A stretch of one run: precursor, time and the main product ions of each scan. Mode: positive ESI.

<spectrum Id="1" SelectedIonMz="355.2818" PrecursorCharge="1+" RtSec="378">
<peak_mz>124.0410 285.0089 308.7482 308.8991 355.2817</peak_mz>
<int>0.03 0.13 0.03 0.12 1.00</int>
</spectrum>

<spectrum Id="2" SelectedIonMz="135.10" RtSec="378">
<peak_mz>105.0701 107.0493 107.0858 109.0650</peak_mz>
<int>0.07 0.18 1.00 0.05</int>
</spectrum>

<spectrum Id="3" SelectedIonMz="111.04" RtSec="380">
<peak_mz>102.9566</peak_mz>
<int>1.00</int>
</spectrum>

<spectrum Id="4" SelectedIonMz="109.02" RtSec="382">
<peak_mz>109.0651 109.0763 109.1014</peak_mz>
<int>0.56 0.98 1.00</int>
</spectrum>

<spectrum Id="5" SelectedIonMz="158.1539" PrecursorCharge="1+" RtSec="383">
<peak_mz>102.0917 106.9924 158.1538</peak_mz>
<int>0.18 0.03 1.00</int>
</spectrum>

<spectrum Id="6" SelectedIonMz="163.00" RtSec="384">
<peak_mz>105.0339 116.9664 132.0810 139.9820 145.0647</peak_mz>
<int>0.14 0.31 0.05 1.00 0.07</int>
</spectrum>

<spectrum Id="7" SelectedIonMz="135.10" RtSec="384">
<peak_mz>105.0697 107.0494 107.0858</peak_mz>
<int>0.04 0.15 1.00</int>
</spectrum>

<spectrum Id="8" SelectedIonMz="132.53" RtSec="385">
<peak_mz>101.0119 105.0701 113.9638 117.9597 118.9674 122.0194</peak_mz>
<int>0.07 0.31 0.07 1.00 0.23 0.12</int>
</spectrum>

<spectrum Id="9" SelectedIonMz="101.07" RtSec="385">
<peak_mz>101.0602 101.0714 101.0794</peak_mz>
<int>0.55 1.00 0.75</int>
</spectrum>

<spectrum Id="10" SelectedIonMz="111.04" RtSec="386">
<peak_mz>102.9566</peak_mz>
<int>1.00</int>
</spectrum>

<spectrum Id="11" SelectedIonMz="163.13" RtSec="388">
<peak_mz>105.0337 116.9664 117.0704 132.0809 139.9820 145.0645</peak_mz>
<int>0.23 0.31 0.04 0.08 1.00 0.12</int>
</spectrum>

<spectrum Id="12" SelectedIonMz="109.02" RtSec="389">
<peak_mz>105.9030</peak_mz>
<int>1.00</int>
</spectrum>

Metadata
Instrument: qExactive
Study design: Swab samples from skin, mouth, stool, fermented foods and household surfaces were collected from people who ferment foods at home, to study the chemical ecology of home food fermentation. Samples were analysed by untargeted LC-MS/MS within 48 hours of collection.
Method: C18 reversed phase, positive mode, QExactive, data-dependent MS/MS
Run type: blank
Dataset: Fermentation Festival Samples GNPS
Accession: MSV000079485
